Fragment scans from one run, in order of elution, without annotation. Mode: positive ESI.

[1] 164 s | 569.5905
strong (>30%): 156.9544 253.0726 337.1021 346.8553 450.8278 463.8811 498.2614 535.3564 545.5002 557.2105

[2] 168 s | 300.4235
strong (>30%): 114.0571 140.1388 162.9733 164.9679 180.9805 235.1779 240.9817 257.2439 261.1771 298.3485

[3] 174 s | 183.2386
strong (>30%): 156.1379
medium (5-30%): 141.9576 157.1408
weak (<5%): 109.9448 121.0648 123.0805 134.8372 145.0813 152.0355 163.1117

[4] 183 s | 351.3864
strong (>30%): 319.1893 349.1911
medium (5-30%): 96.0957 162.9753 206.1277 251.1262 266.1856 289.1992 316.1665 334.2836

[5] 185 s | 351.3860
strong (>30%): 319.1867
medium (5-30%): 149.0558 217.1295 261.1395 301.1748 317.1692 320.1863 333.2030 334.2161 349.1956

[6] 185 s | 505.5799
strong (>30%): 132.9656 135.0776 151.0021 172.9999 215.0618 220.0120 228.1480 320.9211 393.0938 469.8121

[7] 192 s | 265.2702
strong (>30%): 120.9773 137.0620 152.9422 159.0850 161.0660 164.9677 169.0402 176.1122 201.0849 209.1339

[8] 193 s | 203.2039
strong (>30%): 113.9464 128.0556 133.9723 141.0148 143.9954 161.1340 171.0871 174.0515 182.0759 198.9183

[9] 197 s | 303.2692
strong (>30%): 243.1008 285.1101 286.1155
medium (5-30%): 121.0625 148.1164 233.1151 258.0869 283.2058 301.1234 301.2183

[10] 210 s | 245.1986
strong (>30%): 142.9612 168.0612 168.9936 180.9824 188.0382 190.0577 203.1038 227.1486 243.2224 245.1998

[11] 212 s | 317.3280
strong (>30%): 257.1514
medium (5-30%): 258.1514 315.1942 315.2232
weak (<5%): 95.0863 119.0830 161.1314 187.1456 300.1346 315.1053

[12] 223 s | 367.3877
strong (>30%): 207.1001 221.1163 333.2048
medium (5-30%): 119.0857 191.1069 195.0985 268.2616 289.1757 334.2092 365.1894

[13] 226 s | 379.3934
strong (>30%): 127.0074 137.0622 159.0801 177.0871 219.1051 228.1154 263.1275 311.1567 377.1810 377.2282

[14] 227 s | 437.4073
strong (>30%): 119.0876 206.0954 239.1596 296.1189 303.1534 323.2532 350.8758 377.9579 391.8450 401.2303

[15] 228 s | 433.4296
strong (>30%): 115.9517 119.0844 135.0779 226.9612 227.0679 262.1537 305.1462 397.1911 410.2349 418.2035

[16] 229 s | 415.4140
strong (>30%): 119.0854 120.0862 135.0773
medium (5-30%): 95.0591 124.9884 159.1277 199.0280 281.1332 287.1596 413.2652

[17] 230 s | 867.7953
strong (>30%): 453.1672 454.1736
medium (5-30%): 227.1129 437.1925 455.1716 456.1783
weak (<5%): 135.1172 438.2072 579.1377 612.1230

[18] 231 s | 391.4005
strong (>30%): 191.0670 245.1140 247.1300
medium (5-30%): 135.0766 149.0244 231.0939 243.1327 246.1158 279.1386 303.1181

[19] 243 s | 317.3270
strong (>30%): 257.1548 279.1024 315.2241
medium (5-30%): 147.1210 157.0991 162.9707 187.1258 193.1003 203.1149 207.0966

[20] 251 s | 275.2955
strong (>30%): 235.1304
medium (5-30%): 140.1498 182.1281 213.9207 236.1349 253.1376
weak (<5%): 111.0413 119.0099 121.1004 227.1107

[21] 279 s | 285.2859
strong (>30%): 117.0662 145.0959 195.1679 196.9927 206.9989 208.2086 211.0979 229.1611 244.1388 267.1053

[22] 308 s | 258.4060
strong (>30%): 95.0492 101.9493 143.9929 148.9967 149.0525 151.1072 162.9371 169.0814 194.9731 241.1601

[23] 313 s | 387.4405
strong (>30%): 149.0251 195.1319 201.1670 216.9599 251.0478 273.2961 284.8785 331.0583 349.0583 385.2352

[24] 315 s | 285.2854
strong (>30%): 133.0920 157.0939 189.1641 195.1069 205.0856 208.1169 237.0475 267.1412 267.2063 283.1958

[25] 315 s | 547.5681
strong (>30%): 285.1472
medium (5-30%): 187.1419 263.1694 286.1519 303.1548 323.2139 367.0989 410.9687 490.3612
weak (<5%): 285.1002

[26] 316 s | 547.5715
strong (>30%): 285.1465
medium (5-30%): 286.1488 303.1557
weak (<5%): 123.9717 278.1354 285.2107 286.3104 287.1524 304.1646 465.2869

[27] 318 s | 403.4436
strong (>30%): 179.0680
medium (5-30%): 180.0716 219.0967 230.1656 231.1345 247.1609 271.1666 272.1734 385.2330 401.2333

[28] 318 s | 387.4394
strong (>30%): 327.0877 347.1121 385.2371
medium (5-30%): 145.0597 179.0649 251.9181 349.8771 365.1277 366.1420 384.1594

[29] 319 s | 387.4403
strong (>30%): 110.0367 183.0330 219.1218 221.0166 230.0876 243.1045 253.1418 347.1229 365.1265 385.2333

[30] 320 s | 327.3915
strong (>30%): 285.1456
medium (5-30%): 157.1037 169.1022 183.1137 241.1974 281.1919 285.2797 286.1483 303.1552 304.1318

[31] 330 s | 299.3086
strong (>30%): 170.9463 192.0833 197.0395 201.0815 217.9654 257.2487 258.2758 259.2872 260.2107 283.1841

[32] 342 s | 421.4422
strong (>30%): 127.1433 155.0895 235.0724 283.1666 288.9237 321.1590 332.9447 418.3147 419.2274 419.7645

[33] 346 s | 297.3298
strong (>30%): 277.2168 295.2253
medium (5-30%): 111.0793 123.1155 125.0961 149.1309 171.1012 193.1233 258.2824 295.1699

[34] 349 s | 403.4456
strong (>30%): 179.0654 220.1043 271.1652 272.1703 274.1543 315.1591 385.2347 386.2366
medium (5-30%): 219.0999 270.1537

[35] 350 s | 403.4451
strong (>30%): 231.1391 271.1686 272.1704 315.1596 385.2366 386.2423
medium (5-30%): 180.0764 219.1012 387.2421 401.2299

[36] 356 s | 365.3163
strong (>30%): 155.0897 203.1431 227.1057 247.1632 253.2199 317.2133 329.2382 346.2458 363.2118 363.2474

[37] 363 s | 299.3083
strong (>30%): 297.2044
medium (5-30%): 121.0628 128.0694 201.1867 253.2560 255.0163 258.2736 279.1053 279.2383 285.2277

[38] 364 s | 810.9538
strong (>30%): 146.9809 158.0004 247.2104 291.2281 307.2384 321.2495 403.2427 433.2477 541.1812 716.9061

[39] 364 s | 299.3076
strong (>30%): 297.2043
medium (5-30%): 108.0011 149.0893 155.1054 165.9863 240.2471 251.1961 255.1817 257.2468 259.2852

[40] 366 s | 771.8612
strong (>30%): 185.0903 192.1313 192.9374 260.0966 333.1364 453.2480 513.2339 566.9182 701.0737 768.8923

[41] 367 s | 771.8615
strong (>30%): 219.1018 220.9374 321.2394 357.1990 361.2180 430.9201 640.7996 653.0555 660.2542 675.2661

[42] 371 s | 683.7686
strong (>30%): 403.2437
medium (5-30%): 138.0302 259.1404 336.1322 371.1589 375.1582 402.2333 470.3642 483.1047 633.1801

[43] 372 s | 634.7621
strong (>30%): 121.0735 267.1309 335.2081 355.2039 465.1835 469.2818 472.1911 479.3078 563.2602 617.4219

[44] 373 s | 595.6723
strong (>30%): 105.0643 156.0763 200.0956 215.0908 253.0782 317.1044 325.2299 335.1264 411.2621 510.2728

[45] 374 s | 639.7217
strong (>30%): 226.1361 259.1756 317.1613 351.1920 360.2232 361.2322 365.1354 553.2900 594.1223 637.3170

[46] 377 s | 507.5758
strong (>30%): 111.0388 183.1382 196.9983 203.0648 243.1216 247.0509 288.9196 299.1668 355.3170 392.9682

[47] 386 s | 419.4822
strong (>30%): 171.0665 223.0683 227.2087 271.0902 279.0487 288.1752 333.1700 337.2296 345.1932 359.2127

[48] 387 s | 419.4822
strong (>30%): 111.0450 135.9950 201.1640 210.1393 245.1127 249.0813 293.1477 331.1087 359.2051 385.2285

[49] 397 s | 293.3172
strong (>30%): 149.0206 158.9613 160.1341 205.0931 226.9539 290.8923
medium (5-30%): 111.0823 151.1091 161.1309 258.9058

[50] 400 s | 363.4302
strong (>30%): 174.0685 178.9344 213.1163 236.0669 254.9132 303.2013 313.1055 332.1758 347.2867 361.2296

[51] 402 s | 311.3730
strong (>30%): 109.0618 137.0617 171.9908 188.8979 242.1047 245.9378 254.9961 265.0952 308.2247 309.1380

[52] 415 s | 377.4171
strong (>30%): 309.2059 310.2032 375.1226
medium (5-30%): 135.0796 189.1632 285.1895 301.1405 308.1269 315.0417 335.1344

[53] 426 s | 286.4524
strong (>30%): 123.1106 133.1047 142.8793 147.9945 157.1051 193.0322 211.0414 217.0871 223.9440 284.3303

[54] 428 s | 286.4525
strong (>30%): 97.0960 111.1174 112.0863 207.0943 215.0571 220.9408 247.0892 258.0250 273.0139 284.3286

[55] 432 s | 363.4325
strong (>30%): 158.9657 186.9878 226.9489 269.1815 322.2209 325.2169 343.2192 361.0596 361.1829 361.2332

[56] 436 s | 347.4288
strong (>30%): 132.0438 219.0639 238.0048 251.1429 286.3129 304.3616 305.1743 345.1587 345.1994 345.2366

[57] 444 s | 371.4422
strong (>30%): 329.1695
medium (5-30%): 114.0938 219.7528 326.9077 330.1723 333.8543 353.2827 369.2337

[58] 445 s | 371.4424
strong (>30%): 329.1719 330.1750
medium (5-30%): 133.0605 200.9754 217.0548 229.0660 281.8340 329.8895 331.1771 353.2380

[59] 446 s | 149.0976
strong (>30%): 121.0286 123.9616 133.9619 134.0957 135.1021
medium (5-30%): 118.0637 120.0805 128.9505 130.0100 132.0825

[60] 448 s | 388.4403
strong (>30%): 149.0220 149.0950 156.0915 245.1104 277.1393 309.2097 311.8803 329.1731 330.1763 386.2929

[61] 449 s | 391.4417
strong (>30%): 389.2495
medium (5-30%): 135.0833 167.0345 207.0996 232.9397 279.1553 285.1909 303.1441 342.6583 388.2459

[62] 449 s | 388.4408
strong (>30%): 137.0584 139.1109 149.0202 161.0843 194.1196 266.1018 276.1241 277.1795 323.2208 386.2994

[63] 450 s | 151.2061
strong (>30%): 135.1048
medium (5-30%): 109.0984 111.0941 112.0040 118.9321 119.0732 120.0761 134.0957 136.1036 137.1071

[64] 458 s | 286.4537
strong (>30%): 111.1150 122.0967 129.0408 216.9191 217.1184 240.8890 268.3033 284.2977 284.3331

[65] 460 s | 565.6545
strong (>30%): 226.9533 273.1820 375.2874 376.2914 463.2667
medium (5-30%): 249.1830 301.1816 341.2160 531.3574 545.0089

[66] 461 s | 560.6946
strong (>30%): 124.0501 137.1327 139.0756 213.1702 220.9326 273.1901 315.2441 331.3620 375.2833 463.2699

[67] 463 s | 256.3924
strong (>30%): 114.0875 170.9448 187.0607 188.0907 197.8709 213.9290 226.0529 239.1576 241.1082 241.2627

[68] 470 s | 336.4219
strong (>30%): 224.1281 225.1397
medium (5-30%): 128.0842 143.0784 150.0971 152.1099 191.1424 237.1455 241.1420 248.2750

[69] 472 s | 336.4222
strong (>30%): 224.1276
medium (5-30%): 109.1009 136.0816 150.0927 151.0909 152.1120 195.0857 225.1261 225.1952 316.1843

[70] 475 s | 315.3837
strong (>30%): 214.2640 216.0880 248.9029 313.1733 313.2092
medium (5-30%): 200.8911 247.9120 249.0850 255.9516 273.1056

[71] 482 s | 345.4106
strong (>30%): 145.1024 167.0690 203.1007 216.1917 256.2652 261.2577 265.1341 278.2206 305.1864 343.1995

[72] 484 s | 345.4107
strong (>30%): 127.1054 132.0079 158.9614 160.1350 169.1093 275.1693 291.1944 327.2162 343.1819 343.2254

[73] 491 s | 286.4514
strong (>30%): 61.9014 99.0511 127.0762 131.1020 139.1095 145.1000 160.1274 177.1666 262.0687 284.3289

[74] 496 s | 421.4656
strong (>30%): 112.1182 184.8830 219.0587 220.0521 220.9354 288.9190 385.1993 392.0825 419.2702 419.7474

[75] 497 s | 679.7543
strong (>30%): 215.1540 218.1057 220.9355 402.2363 428.2937 485.1553 503.1546 574.3746 677.3918 677.4592

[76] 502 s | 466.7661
strong (>30%): 158.9658 177.1050 258.1468 354.8791 380.8805 399.8293 430.9198 431.7669 464.3158 465.2140

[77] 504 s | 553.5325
strong (>30%): 347.9116 419.1786 528.1198 551.3555 551.4891
medium (5-30%): 107.9647 175.9573 197.9718 294.9355 325.1372

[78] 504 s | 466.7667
strong (>30%): 153.0538 239.0923 242.2826 258.8529 283.9860 319.1846 368.8157 384.2064 463.7795 465.2393

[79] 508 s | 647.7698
strong (>30%): 335.2201
medium (5-30%): 227.1044 280.2135 288.9237 336.2240 337.2417 359.2240 362.9213 402.2786 553.8793

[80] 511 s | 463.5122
strong (>30%): 134.9975 215.0389 226.9480 277.1541 319.0952 394.2142 423.3073 429.3004 447.2087 449.3865

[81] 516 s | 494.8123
strong (>30%): 155.1062 156.9501 217.1071 226.9510 270.3067 288.9274 348.2980 360.8361 386.2686 493.2664

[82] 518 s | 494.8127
strong (>30%): 107.9669 133.0883 192.8990 231.9966 258.1463 288.9149 328.2444 361.0739 373.2115 392.1954

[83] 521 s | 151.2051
strong (>30%): 112.0061 120.0790 134.0940 134.1253 135.1037
medium (5-30%): 76.9618 90.0871 122.0902 133.0859 136.1052

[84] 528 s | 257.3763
strong (>30%): 103.0737 109.0964 113.1334 117.0886 135.1157 153.1214 173.1553 215.1998 239.1539 255.0834

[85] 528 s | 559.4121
strong (>30%): 301.2110
medium (5-30%): 204.9864 288.9224 302.2176 303.2293 307.0990 346.2068 356.0785 475.1571 543.4453

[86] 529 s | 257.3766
strong (>30%): 101.0604 103.0727 109.0991 131.1027 135.1126 145.1200 149.1310 173.1520 187.1710 201.1830

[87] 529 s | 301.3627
strong (>30%): 258.2520
medium (5-30%): 123.1036 124.1255 137.1304 182.1627 185.8845 217.8638 238.2194 257.2446 259.2577

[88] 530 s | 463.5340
strong (>30%): 214.1649 217.1215 235.0335 242.2838 249.1058 331.1811 393.2043 424.1557 427.3138 445.3161

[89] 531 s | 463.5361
strong (>30%): 156.0814 199.0764 210.1544 214.2523 221.0777 296.1977 313.2447 394.2209 438.1888 453.2843

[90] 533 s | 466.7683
strong (>30%): 188.0689 225.0699 242.2805 312.2733 314.1430 428.2133 463.2690 464.3093 464.3483 465.2502

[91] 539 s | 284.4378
strong (>30%): 116.1046 134.9768 148.9369 167.1013 209.2553 221.9884 245.0102 247.2469 261.0500 282.2719

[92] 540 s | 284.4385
strong (>30%): 116.1038 151.0079 183.0311 208.1087 209.1176 243.8905 247.2338 265.2619 282.1383 282.2753

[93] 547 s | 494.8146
strong (>30%): 100.0130 226.9494 270.3342
medium (5-30%): 135.0092 208.9993 211.0233 424.3412 450.2691 463.2797 491.4926

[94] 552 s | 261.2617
strong (>30%): 131.0033 135.0048 141.0584 188.1347 205.1404 209.1434 231.1429 243.0960 258.2870 259.2917

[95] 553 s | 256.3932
strong (>30%): 89.0573 97.0960 148.9761 154.1143 183.9180 196.1150 238.2475 239.1450

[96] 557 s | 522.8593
strong (>30%): 124.0346 270.3179 271.9625 288.9155 328.1540 386.8588 410.9154 427.8472 477.0496 521.3475

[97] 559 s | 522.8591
strong (>30%): 155.0889 161.0190 166.0872 174.1596 222.1311 225.1121 386.2452 521.2574 521.3029 521.3438

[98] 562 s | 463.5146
strong (>30%): 133.0996 151.1497 242.2982 270.1674 292.2288 359.2238 387.2345 392.2698 448.4472 460.7953

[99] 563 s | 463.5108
strong (>30%): 242.2830 263.0345 329.9013 387.2666 393.2020 400.2109 408.2628 425.1282 461.1722 461.3319

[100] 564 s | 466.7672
strong (>30%): 172.1104 184.8908 214.2543 226.9557 231.8122 242.2938 249.1515 277.2977 431.2874 464.2823

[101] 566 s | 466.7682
strong (>30%): 159.0358 177.1179 181.1145 242.2885 251.1618 399.7927 420.2195 463.7602 463.7902 464.2846

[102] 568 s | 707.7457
strong (>30%): 158.9628 199.0846 226.9529 267.1737 294.9354 320.8643 347.2997 371.1039 430.9473 492.2161

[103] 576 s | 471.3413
strong (>30%): 116.0527 172.1156 226.9466 270.9783 286.0344 469.2986
medium (5-30%): 128.1409 173.1162 337.1386 383.3299

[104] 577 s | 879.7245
strong (>30%): 471.1051 473.1042
medium (5-30%): 116.0518 172.1151 226.9491 286.0381 470.8986 472.1107 474.1094 475.1006

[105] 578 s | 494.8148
strong (>30%): 140.9588 226.9509 319.1272 333.6945 336.7921 455.1322 463.2681 491.3098 492.2598 493.2278

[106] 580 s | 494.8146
strong (>30%): 128.1430 158.9621 164.0779 171.0673 226.9490 288.9259 341.2421 356.9084 425.8745 493.2138

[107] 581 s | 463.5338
strong (>30%): 214.2230 230.0669 242.2805 259.1153 371.6982 373.2109 393.2112 423.3201 425.2953 429.2267

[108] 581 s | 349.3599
strong (>30%): 160.1300 217.1097 281.9038 346.1509 347.1325 347.1659

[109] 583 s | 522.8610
strong (>30%): 184.8980 211.1471 221.1380 284.3140 388.3110 503.2910 505.8322 520.3505 520.5944 520.8558

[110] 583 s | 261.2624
strong (>30%): 107.9644 161.1220 195.0013 217.1432 231.1360 237.1514 259.0807 259.1561 259.2141 259.2797

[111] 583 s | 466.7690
strong (>30%): 172.1223 184.8871 200.0567 242.2875 243.2876 258.2445 412.2787 463.3022 463.7715 464.3039

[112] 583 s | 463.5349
strong (>30%): 95.0849 220.1097 329.1848 333.2800 347.1727 417.8235 424.3186 461.1617 461.2044 461.3137

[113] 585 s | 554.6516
strong (>30%): 155.1008 189.0576 265.9748 401.1054 420.8915 481.0156 515.1688 551.3484 551.6298 551.9022

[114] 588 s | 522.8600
strong (>30%): 184.8882 188.1119 337.1770 387.1625 439.1703 455.2499 455.3136 457.2557 490.2389 520.5795

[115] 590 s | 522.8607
strong (>30%): 252.8820 253.0560 270.3184 285.8118 453.1811 481.4164 503.3068 519.8182 520.5837 521.3094

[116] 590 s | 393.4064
strong (>30%): 127.0323 145.0938 149.0229 158.9598 277.2596 327.3029 331.1764 374.8375 375.3075 391.1188

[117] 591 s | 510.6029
strong (>30%): 508.5850
medium (5-30%): 299.1766 317.9341 374.8881 471.1169 476.7707 499.3532 499.8701 507.3302 508.3269

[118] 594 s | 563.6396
strong (>30%): 158.9586 179.0655 197.0794 226.9511 362.9265 430.9127 532.1594 532.8481 560.3279 561.3950

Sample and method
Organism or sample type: Cyanobacteria
MS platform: maXis
Study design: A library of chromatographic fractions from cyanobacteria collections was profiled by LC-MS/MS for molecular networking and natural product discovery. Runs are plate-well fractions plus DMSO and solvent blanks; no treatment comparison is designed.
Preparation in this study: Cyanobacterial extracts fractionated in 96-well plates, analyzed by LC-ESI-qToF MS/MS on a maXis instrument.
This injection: method: LC-ESI-qToF MS/MS, maXis
Study: Cyanobacteria
